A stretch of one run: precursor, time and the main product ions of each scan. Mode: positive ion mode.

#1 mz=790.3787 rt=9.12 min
|Product m/z|I(rel)|
|:-:|:-:|
|409.1623|26|
|405.2103|6|
|404.2064|28|
|389.1864|2|
|388.1834|16|
|387.1798|71|
|281.1012|2|
|268.1262|2|
|267.1223|15|
|147.0647|10|
|129.0543|10|
|122.0677|3|
|121.0643|43|
|119.0490|2|
|111.0440|3|
|106.0729|8|
|105.0694|100|
|93.0697|2|
|83.0494|1|
|69.0332|2|

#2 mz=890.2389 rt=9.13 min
|Product m/z|I(rel)|
|:-:|:-:|
|506.0630|12|
|505.0679|7|
|504.0664|80|
|503.0631|4|
|488.0510|5|
|487.0597|2|
|486.0561|30|
|485.0548|2|
|456.0635|3|
|440.0496|5|
|439.0551|2|
|438.0529|41|
|437.0477|2|
|420.0429|1|
|411.0515|11|
|410.0551|6|
|409.0541|100|
|408.0517|6|
|394.0315|5|
|393.0415|2|
|391.0435|6|
|387.1790|2|
|376.0202|2|
|362.0583|1|
|238.0388|2|
|121.0639|3|
|105.0691|6|

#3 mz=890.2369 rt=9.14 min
|Product m/z|I(rel)|
|:-:|:-:|
|506.0631|14|
|505.0671|8|
|504.0660|87|
|503.0630|5|
|488.0526|4|
|487.0591|3|
|486.0561|32|
|485.0531|2|
|456.0635|3|
|440.0486|4|
|439.0562|3|
|438.0533|42|
|437.0499|3|
|411.0508|10|
|410.0552|6|
|409.0543|100|
|408.0509|6|
|394.0310|5|
|393.0459|1|
|391.0439|6|
|387.1808|3|
|376.0210|2|
|238.0376|1|
|121.0647|3|
|105.0695|6|

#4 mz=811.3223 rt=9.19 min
|Product m/z|I(rel)|
|:-:|:-:|
|427.1375|4|
|426.1412|15|
|425.1392|63|
|410.1648|24|
|409.1613|100|

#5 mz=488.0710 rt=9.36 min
|Product m/z|I(rel)|
|:-:|:-:|
|442.0636|6|
|441.0718|5|
|440.0681|88|
|439.0638|5|
|422.0573|24|
|393.0593|27|
|380.0312|9|
|378.0363|100|
|377.0351|6|
|364.0620|7|
|349.0384|20|
|346.0641|29|
|345.0575|9|
|320.0499|7|
|317.0675|5|
|288.0688|11|
|277.0466|5|
|273.0448|5|
|267.0374|5|
|248.0503|5|
|222.0426|76|
|220.0274|6|
|194.0211|5|
|188.0554|18|
|178.0710|6|
|174.0391|18|
|145.0409|5|
|130.0666|6|

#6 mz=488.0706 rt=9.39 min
|Product m/z|I(rel)|
|:-:|:-:|
|442.0634|8|
|441.0680|5|
|440.0677|89|
|422.0573|26|
|393.0608|30|
|380.0324|9|
|379.0374|6|
|378.0360|100|
|377.0321|6|
|364.0638|9|
|363.0128|6|
|349.0375|20|
|346.0644|31|
|345.0586|9|
|320.0389|6|
|317.0670|6|
|288.0674|11|
|277.0481|5|
|267.0360|6|
|248.0498|5|
|222.0422|74|
|220.0271|5|
|194.0202|8|
|188.0544|13|
|178.0706|8|
|174.0392|14|
|145.0403|5|
|130.0670|7|

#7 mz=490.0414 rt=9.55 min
|Product m/z|I(rel)|
|:-:|:-:|
|490.0424|10|
|444.0341|9|
|443.0392|7|
|442.0379|100|
|440.0658|5|
|425.0339|8|
|424.0274|9|
|394.0361|8|
|381.0161|5|
|380.0191|12|
|378.0388|25|
|377.0321|8|
|376.0228|4|
|362.0087|9|
|349.0399|4|
|347.0320|8|
|344.0521|17|
|333.0099|9|
|330.0362|6|
|315.0580|5|
|314.0603|47|
|304.0135|3|

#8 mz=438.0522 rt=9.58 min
|Product m/z|I(rel)|
|:-:|:-:|
|438.0522|100|
|420.0414|10|
|406.0235|4|
|391.0458|11|
|379.0057|7|
|344.0474|8|
|343.0414|6|
|316.0579|10|
|315.0541|6|
|300.0275|6|
|285.0457|5|
|282.0702|4|

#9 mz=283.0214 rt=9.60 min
|Product m/z|I(rel)|
|:-:|:-:|
|283.0220|24|
|269.9937|5|
|268.9997|4|
|267.9984|55|
|266.9916|3|
|254.0239|25|
|252.9742|19|
|250.9904|3|
|249.0341|4|
|239.0002|20|
|235.0188|5|
|223.9765|15|
|220.9842|6|
|220.0359|19|
|219.9907|6|
|218.9870|100|
|217.9826|3|
|206.0193|12|
|205.0115|4|
|194.9782|27|
|191.9844|3|
|190.9926|4|
|189.9888|40|
|172.0323|5|
|165.9802|15|
|160.9909|8|
|143.0348|3|
|117.9766|4|

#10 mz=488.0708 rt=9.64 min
|Product m/z|I(rel)|
|:-:|:-:|
|470.0611|3|
|442.0617|8|
|442.0409|9|
|441.0678|4|
|440.0678|61|
|439.0638|3|
|422.0572|12|
|411.0697|4|
|395.0565|3|
|393.0597|27|
|380.0319|10|
|379.0395|6|
|378.0359|100|
|377.0335|6|
|364.0608|4|
|363.0131|3|
|349.0396|8|
|348.0620|3|
|346.0639|31|
|345.0593|3|
|320.0424|5|
|317.0669|5|
|314.0596|5|
|288.0674|14|
|277.0477|4|
|222.0424|20|
|194.0195|2|
|188.0548|5|

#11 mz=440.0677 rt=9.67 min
|Product m/z|I(rel)|
|:-:|:-:|
|440.0676|100|
|438.0562|3|
|422.0572|20|
|411.0698|4|
|395.0562|5|
|394.0597|4|
|393.0591|51|
|392.0560|4|
|380.0313|8|
|379.0414|5|
|378.0362|97|
|377.0325|6|
|364.0607|6|
|363.0125|6|
|349.0416|11|
|346.0643|30|
|345.0571|4|
|320.0405|12|
|318.0733|3|
|317.0643|5|
|305.0167|4|
|291.0580|4|
|288.0664|22|
|277.0478|5|
|273.0430|3|
|268.0290|5|
|222.0422|4|
|88.0201|2|

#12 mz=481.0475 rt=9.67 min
|Product m/z|I(rel)|
|:-:|:-:|
|434.0435|9|
|433.0451|51|
|432.0413|43|
|415.0349|11|
|414.0290|9|
|387.0362|5|
|386.0363|34|
|373.0099|14|
|372.0148|13|
|371.0123|100|
|342.0178|6|
|340.0457|5|
|339.0405|30|
|311.0470|4|
|283.0495|8|
|281.0421|7|
|222.0434|11|
|215.0189|14|
|188.0557|4|
|181.0316|5|

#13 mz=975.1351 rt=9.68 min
|Product m/z|I(rel)|
|:-:|:-:|
|490.0660|7|
|489.0719|3|
|488.0707|40|
|487.0678|2|
|470.0612|4|
|442.0641|12|
|441.0702|6|
|440.0679|100|
|439.0655|6|
|424.0564|2|
|423.0598|1|
|422.0575|17|
|421.0539|1|
|411.0704|1|
|395.0565|6|
|394.0606|4|
|393.0593|66|
|392.0570|4|
|378.0369|6|
|375.0610|1|
|346.0648|1|
|295.0587|2|
|224.0376|2|
|223.0446|1|
|222.0424|34|
|221.0395|1|
|194.0197|3|
|188.0546|1|

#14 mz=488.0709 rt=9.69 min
|Product m/z|I(rel)|
|:-:|:-:|
|470.0615|3|
|442.0633|8|
|441.0686|4|
|440.0677|74|
|439.0650|4|
|422.0567|15|
|411.0693|4|
|395.0552|3|
|393.0587|30|
|380.0314|10|
|379.0372|6|
|378.0353|100|
|377.0323|6|
|364.0609|4|
|363.0122|3|
|349.0391|8|
|348.0592|2|
|346.0631|32|
|345.0579|3|
|320.0413|5|
|318.0731|2|
|317.0651|5|
|288.0665|14|
|277.0468|4|
|273.0438|2|
|222.0422|22|
|194.0197|3|
|188.0544|6|

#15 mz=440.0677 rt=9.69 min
|Product m/z|I(rel)|
|:-:|:-:|
|440.0674|93|
|422.0572|22|
|411.0692|4|
|395.0540|5|
|394.0616|3|
|393.0590|51|
|392.0564|5|
|380.0327|9|
|379.0403|6|
|378.0356|100|
|377.0316|7|
|364.0603|5|
|363.0124|5|
|349.0406|10|
|348.0603|3|
|346.0638|27|
|345.0589|3|
|321.0476|3|
|320.0404|10|
|318.0710|3|
|317.0653|5|
|305.0148|4|
|289.0720|2|
|288.0670|24|
|287.0623|3|
|277.0472|6|
|273.0433|4|
|222.0424|2|

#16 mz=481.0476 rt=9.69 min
|Product m/z|I(rel)|
|:-:|:-:|
|435.0408|7|
|434.0417|11|
|433.0446|56|
|432.0404|42|
|415.0326|10|
|414.0311|9|
|404.0463|6|
|388.0334|6|
|387.0405|5|
|386.0359|32|
|373.0099|12|
|372.0165|14|
|371.0121|100|
|355.9900|4|
|343.0184|5|
|340.0455|6|
|339.0412|33|
|283.0505|10|
|281.0437|7|
|270.0234|3|
|222.0416|16|
|215.0193|15|
|188.0544|4|
|181.0316|4|

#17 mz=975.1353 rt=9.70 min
|Product m/z|I(rel)|
|:-:|:-:|
|490.0677|6|
|489.0722|3|
|488.0712|39|
|487.0674|2|
|470.0613|5|
|442.0643|12|
|441.0685|6|
|440.0678|100|
|439.0648|6|
|424.0533|2|
|423.0611|1|
|422.0572|19|
|421.0531|1|
|411.0696|2|
|395.0558|7|
|394.0606|4|
|393.0592|66|
|392.0572|4|
|378.0365|7|
|375.0617|1|
|346.0631|2|
|295.0573|2|
|224.0382|2|
|223.0443|1|
|222.0424|32|
|194.0202|2|

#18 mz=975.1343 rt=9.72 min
|Product m/z|I(rel)|
|:-:|:-:|
|490.0676|6|
|489.0734|3|
|488.0706|40|
|487.0678|3|
|470.0620|5|
|442.0646|11|
|441.0691|6|
|440.0679|100|
|439.0652|6|
|424.0534|2|
|423.0620|1|
|422.0577|18|
|411.0713|1|
|395.0554|8|
|394.0608|4|
|393.0592|65|
|392.0573|4|
|378.0367|6|
|375.0627|1|
|346.0646|1|
|295.0587|2|
|224.0383|2|
|223.0440|1|
|222.0425|34|
|194.0201|3|

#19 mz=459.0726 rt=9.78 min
|Product m/z|I(rel)|
|:-:|:-:|
|411.0691|9|
|393.0588|17|
|382.0543|12|
|381.0563|8|
|380.0552|100|
|379.0539|7|
|365.0313|12|
|351.0579|35|
|333.0573|9|
|332.0527|22|
|322.0597|5|
|321.0134|4|
|305.0707|16|
|304.0616|4|
|300.0802|6|
|288.0742|6|
|274.0569|6|
|248.0497|6|
|222.0433|8|
|188.0538|4|

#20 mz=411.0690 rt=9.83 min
|Product m/z|I(rel)|
|:-:|:-:|
|411.0688|12|
|393.0595|43|
|382.0559|10|
|381.0571|8|
|380.0558|100|
|379.0513|8|
|365.0321|13|
|364.0645|8|
|363.0115|8|
|351.0576|44|
|345.0570|11|
|336.0346|5|
|335.0264|11|
|333.0584|11|
|332.0524|22|
|322.0592|11|
|321.0103|10|
|316.0564|6|
|307.0359|9|
|305.0703|37|
|289.0396|8|
|288.0685|8|
|274.0553|13|
|262.0609|11|
|260.0405|6|
|248.0476|13|
|222.0406|7|
|190.0350|7|

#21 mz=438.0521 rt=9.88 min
|Product m/z|I(rel)|
|:-:|:-:|
|438.0512|100|
|420.0409|9|
|409.0535|13|
|406.0273|8|
|394.0303|14|
|379.0089|29|
|378.0356|9|
|376.0328|46|
|362.0558|10|
|347.0347|37|
|346.0284|8|
|315.0632|5|
|213.0495|4|

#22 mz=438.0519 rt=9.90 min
|Product m/z|I(rel)|
|:-:|:-:|
|438.0521|100|
|420.0439|9|
|409.0533|13|
|406.0259|11|
|394.0314|14|
|391.0535|7|
|379.0078|32|
|378.0353|7|
|377.0363|4|
|376.0336|54|
|375.0309|5|
|372.0387|7|
|362.0550|10|
|361.0499|7|
|358.0817|4|
|347.0348|52|
|346.0293|13|
|345.0597|4|
|344.0497|5|
|343.0403|5|
|330.0394|4|
|329.0255|4|
|328.0691|4|
|315.0632|6|
|314.0445|9|
|300.0276|5|
|242.0484|5|
|213.0494|7|

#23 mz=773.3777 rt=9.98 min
|Product m/z|I(rel)|
|:-:|:-:|
|773.3783|6|
|389.1984|3|
|388.1954|18|
|387.1922|93|
|344.2775|1|
|333.1379|1|
|332.1337|15|
|331.1302|100|
|275.0679|7|
|267.1224|1|
|231.0777|7|
|227.0464|1|
|175.0148|12|
|119.0486|1|
|101.0592|2|
|83.0492|3|

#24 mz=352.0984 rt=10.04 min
|Product m/z|I(rel)|
|:-:|:-:|
|268.0304|100|
|253.0068|20|
|235.0179|8|
|234.0427|22|
|219.0197|38|
|205.0448|53|
|190.0220|7|
|176.0470|13|
|98.0802|5|

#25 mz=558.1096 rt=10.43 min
|Product m/z|I(rel)|
|:-:|:-:|
|512.1045|13|
|465.1102|5|
|338.0781|10|
|337.0747|100|
|291.0705|5|
|280.0786|5|
|262.0707|19|
|260.0738|6|
|233.0727|12|
|221.0357|11|
|206.0113|5|
|204.0750|5|

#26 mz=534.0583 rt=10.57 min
|Product m/z|I(rel)|
|:-:|:-:|
|516.0471|1|
|488.0511|2|
|486.0552|11|
|468.0451|3|
|439.0481|3|
|426.0202|1|
|424.0243|12|
|408.9983|1|
|406.0256|2|
|392.0518|3|
|341.0453|2|
|294.0404|2|
|270.0264|9|
|269.0324|5|
|268.0301|100|
|267.0270|3|
|255.0019|1|
|253.0067|10|
|239.0307|1|
|234.0428|21|
|221.0343|3|
|220.0264|4|
|219.0191|15|
|207.0415|2|
|206.0484|1|
|205.0441|29|
|176.0469|2|

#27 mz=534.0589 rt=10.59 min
|Product m/z|I(rel)|
|:-:|:-:|
|486.0549|13|
|468.0439|4|
|439.0471|4|
|424.0247|9|
|406.0266|2|
|392.0512|3|
|341.0479|2|
|294.0412|2|
|270.0267|8|
|269.0322|4|
|268.0302|100|
|267.0269|2|
|253.0072|10|
|234.0425|19|
|221.0351|4|
|220.0267|4|
|219.0184|10|
|207.0414|2|
|205.0442|25|
|176.0469|2|
|128.0429|2|

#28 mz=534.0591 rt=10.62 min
|Product m/z|I(rel)|
|:-:|:-:|
|486.0558|12|
|439.0481|4|
|424.0244|9|
|392.0503|4|
|270.0266|9|
|269.0327|7|
|268.0301|100|
|253.0062|10|
|234.0430|20|
|219.0192|13|
|205.0438|32|
|176.0468|5|

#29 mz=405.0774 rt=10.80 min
|Product m/z|I(rel)|
|:-:|:-:|
|270.0266|7|
|269.0333|5|
|268.0305|100|
|267.0271|2|
|253.0070|14|
|239.0316|1|
|237.9835|2|
|236.0385|1|
|234.0426|21|
|224.0084|1|
|221.0357|4|
|220.0266|6|
|219.0190|23|
|207.0403|1|
|206.0470|2|
|206.0110|1|
|205.0444|36|
|204.0416|1|
|190.0225|2|
|176.0469|5|
|143.0663|1|
|129.0501|1|
|128.0417|2|

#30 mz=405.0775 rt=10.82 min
|Product m/z|I(rel)|
|:-:|:-:|
|270.0261|8|
|269.0315|6|
|268.0301|100|
|267.0267|3|
|255.0022|1|
|253.0068|16|
|239.0309|1|
|237.9828|2|
|236.0386|1|
|235.0464|1|
|234.0424|22|
|224.0082|2|
|221.0340|4|
|220.0266|5|
|219.0189|21|
|207.0400|2|
|206.0466|1|
|206.0112|1|
|205.0444|36|
|190.0207|2|
|176.0469|5|
|157.0407|1|
|143.0658|2|
|129.0500|1|
|128.0427|2|

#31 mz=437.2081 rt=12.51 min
|Product m/z|I(rel)|
|:-:|:-:|
|437.2079|100|
|409.1841|7|
|353.1285|7|
|335.1161|5|
|316.1426|7|
|315.0768|6|
|308.1399|6|
|307.1375|70|
|298.1314|24|
|297.0646|35|
|279.1065|22|
|279.0536|24|
|271.0849|9|
|270.1005|8|
|265.0738|5|
|261.0428|25|
|253.0746|10|
|251.0744|12|
|241.0015|12|
|235.0641|12|
|222.9908|13|
|217.0524|10|
|204.9793|16|
|204.0179|14|
|195.0122|25|
|186.0084|9|
|177.0015|7|
|149.0235|6|

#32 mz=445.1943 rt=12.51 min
|Product m/z|I(rel)|
|:-:|:-:|
|413.0316|8|
|351.0883|14|
|342.9903|7|
|335.0941|5|
|324.9799|11|
|307.1213|9|
|306.1187|100|
|295.0282|6|
|287.0927|11|
|279.0883|6|
|278.0871|57|
|259.0627|16|
|250.0560|48|
|238.9627|8|
|231.0305|10|
|222.0251|16|
|220.9527|11|
|210.9684|8|
|203.0003|13|
|194.9728|4|
|193.9932|10|
|192.9572|10|
|184.9877|7|
|164.9628|10|
|149.0231|33|
|105.0330|25|

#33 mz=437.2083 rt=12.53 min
|Product m/z|I(rel)|
|:-:|:-:|
|437.2080|100|
|409.1842|6|
|353.1269|10|
|335.1181|7|
|316.1445|7|
|315.0766|8|
|307.1376|77|
|298.1323|24|
|297.0640|37|
|279.1070|24|
|279.0534|25|
|271.0852|8|
|270.1010|7|
|265.0747|7|
|261.0429|28|
|253.0745|10|
|251.0754|10|
|241.0018|12|
|235.0646|13|
|222.9913|17|
|217.0526|13|
|204.9800|15|
|204.0178|14|
|195.0117|24|
|186.0070|12|
|177.0019|9|
|167.9962|6|
|149.0221|7|

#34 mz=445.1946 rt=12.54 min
|Product m/z|I(rel)|
|:-:|:-:|
|413.0322|8|
|411.1231|6|
|351.0898|17|
|342.9908|11|
|335.0919|7|
|324.9800|15|
|307.1205|8|
|306.1187|100|
|295.0248|6|
|287.0927|15|
|279.0908|8|
|278.0882|79|
|259.0608|20|
|250.0556|49|
|238.9640|14|
|231.0304|13|
|227.9724|5|
|222.0237|11|
|220.9535|15|
|210.9681|6|
|202.9980|21|
|197.0805|20|
|193.9932|13|
|192.9585|9|
|180.9579|7|
|164.9626|12|
|149.0233|42|
|105.0331|28|

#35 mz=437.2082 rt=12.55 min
|Product m/z|I(rel)|
|:-:|:-:|
|437.2083|100|
|409.1837|7|
|353.1263|9|
|335.1158|7|
|316.1428|8|
|315.0746|9|
|307.1379|82|
|298.1315|25|
|297.0647|42|
|279.1063|22|
|279.0534|32|
|271.0856|10|
|270.1012|8|
|265.0732|6|
|261.0432|26|
|253.0751|13|
|251.0754|13|
|241.0012|14|
|235.0636|14|
|222.9906|15|
|217.0541|11|
|204.9799|17|
|204.0174|20|
|195.0117|31|
|186.0070|10|
|177.0015|10|
|167.9962|7|
|149.0231|9|

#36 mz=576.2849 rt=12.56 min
|Product m/z|I(rel)|
|:-:|:-:|
|438.2119|2|
|437.7094|6|
|437.2083|11|
|319.1515|1|
|307.1387|2|
|302.1440|13|
|301.1404|100|
|280.1618|2|
|279.1589|8|
|279.1067|2|
|251.0743|3|
|242.0693|1|
|223.0437|2|
|205.0854|4|
|195.0127|2|
|150.0262|1|
|149.0229|12|

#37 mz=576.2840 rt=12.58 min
|Product m/z|I(rel)|
|:-:|:-:|
|438.2127|1|
|437.7105|4|
|437.2083|8|
|307.1382|2|
|302.1449|13|
|301.1407|100|
|280.1620|2|
|279.1590|8|
|279.1064|1|
|251.0759|2|
|223.0437|1|
|205.0855|4|
|150.0267|1|
|149.0228|11|

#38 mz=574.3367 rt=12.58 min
|Product m/z|I(rel)|
|:-:|:-:|
|438.2088|4|
|437.7090|10|
|437.2081|33|
|409.1938|2|
|353.1263|3|
|301.1413|17|
|297.2406|3|
|297.0637|6|
|280.1624|6|
|279.1585|38|
|279.0538|4|
|261.0432|5|
|251.0750|1|
|223.0453|2|
|206.0886|3|
|205.0854|36|
|204.9809|2|
|204.0178|4|
|195.0126|6|
|186.0061|2|
|177.0020|1|
|150.0260|9|
|149.0228|100|

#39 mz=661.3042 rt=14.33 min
|Product m/z|I(rel)|
|:-:|:-:|
|661.3021|100|
|605.2393|12|
|456.1355|5|
|455.1350|25|

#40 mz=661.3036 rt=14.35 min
|Product m/z|I(rel)|
|:-:|:-:|
|661.3027|100|
|605.2410|12|
|456.1400|4|
|455.1355|20|

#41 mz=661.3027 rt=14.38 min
|Product m/z|I(rel)|
|:-:|:-:|
|661.3016|100|
|606.2440|4|
|605.2404|12|
|456.1406|4|
|455.1361|22|

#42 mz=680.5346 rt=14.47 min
|Product m/z|I(rel)|
|:-:|:-:|
|516.9016|1|
|516.3990|7|
|515.8979|18|
|515.3960|27|
|387.2423|2|
|369.3118|4|
|355.2740|2|
|354.2698|19|
|353.2659|100|
|352.2873|3|
|351.3009|5|
|351.2613|4|
|350.7603|14|
|350.2577|38|
|333.2883|2|
|232.1448|2|
|231.1425|33|
|223.0482|2|
|159.0764|1|
|133.0969|1|
|121.0337|1|
|116.0701|2|
|115.0862|19|
|112.0279|7|
|70.0648|2|

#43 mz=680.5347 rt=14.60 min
|Product m/z|I(rel)|
|:-:|:-:|
|516.8975|2|
|516.3989|5|
|515.8964|15|
|515.3942|25|
|387.2423|2|
|369.3116|2|
|359.2637|2|
|355.2720|1|
|354.2694|21|
|353.2653|100|
|352.2846|2|
|352.2557|1|
|351.2989|3|
|351.2603|5|
|350.7591|21|
|350.2575|47|
|313.2737|1|
|240.1475|2|
|231.1422|11|
|115.0861|9|

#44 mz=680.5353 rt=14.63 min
|Product m/z|I(rel)|
|:-:|:-:|
|516.9006|1|
|516.3985|5|
|515.8975|16|
|515.3959|25|
|387.2424|2|
|369.3110|2|
|359.2638|2|
|354.2694|23|
|353.2657|100|
|352.2878|1|
|351.7614|1|
|351.3003|2|
|351.2607|5|
|350.7596|19|
|350.2577|52|
|313.2727|1|
|240.1492|2|
|231.1427|9|
|115.0864|5|

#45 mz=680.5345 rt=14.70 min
|Product m/z|I(rel)|
|:-:|:-:|
|516.9001|2|
|516.3983|6|
|515.8982|17|
|515.3959|25|
|387.2417|2|
|369.3116|2|
|359.2633|1|
|355.2714|1|
|354.2694|23|
|353.2658|100|
|352.2863|1|
|352.2554|1|
|351.7619|1|
|351.3004|3|
|351.2606|5|
|350.7594|22|
|350.2578|51|
|313.2733|1|
|240.1483|2|
|231.1426|11|
|115.0862|7|

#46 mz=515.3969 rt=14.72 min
|Product m/z|I(rel)|
|:-:|:-:|
|515.3956|38|
|405.2536|4|
|388.2447|5|
|387.2412|16|
|351.2607|10|
|350.7594|36|
|350.2574|100|
|331.2157|12|
|313.2761|4|
|313.2044|15|
|295.1944|12|
|240.1497|6|
|231.1432|35|
|223.0488|25|
|149.0124|6|
|131.0019|15|
|121.0330|6|
|112.0279|26|
|109.1011|4|
|95.0853|5|
|85.1011|6|
|81.0699|4|
|71.0854|4|

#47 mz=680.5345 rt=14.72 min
|Product m/z|I(rel)|
|:-:|:-:|
|516.8975|1|
|516.3986|6|
|515.8968|16|
|515.3956|26|
|387.2423|2|
|369.3114|3|
|359.2634|2|
|355.2734|1|
|354.2694|23|
|353.2659|100|
|352.2846|2|
|351.2992|3|
|351.2614|6|
|350.7597|22|
|350.2575|53|
|313.2716|1|
|240.1477|2|
|231.1431|12|
|115.0862|8|
|70.0648|1|

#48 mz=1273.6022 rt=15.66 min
|Product m/z|I(rel)|
|:-:|:-:|
|1273.6046|37|
|639.3123|7|
|638.3090|33|
|637.3054|100|
|582.2468|4|
|581.2425|14|

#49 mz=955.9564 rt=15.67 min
|Product m/z|I(rel)|
|:-:|:-:|
|640.3152|1|
|639.3118|8|
|638.3085|37|
|637.3051|100|
|583.2505|2|
|582.2465|9|
|581.2426|32|
|525.1805|3|
|393.0865|2|

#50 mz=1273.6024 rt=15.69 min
|Product m/z|I(rel)|
|:-:|:-:|
|1273.6017|33|
|639.3109|6|
|638.3083|34|
|637.6344|1|
|637.3051|100|
|582.2457|4|
|581.2421|14|

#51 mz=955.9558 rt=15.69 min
|Product m/z|I(rel)|
|:-:|:-:|
|640.3136|1|
|639.3116|8|
|638.3081|36|
|637.3043|100|
|583.2491|2|
|582.2457|10|
|581.2422|31|
|525.1807|3|
|393.0867|1|

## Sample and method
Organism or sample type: Burkholderia cenocepacia
MS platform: impact II
Run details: strain: J2315; method: positive mode, impact II; genotype: wild type; medium: M9 minimal medium; extract: ethyl acetate
Project: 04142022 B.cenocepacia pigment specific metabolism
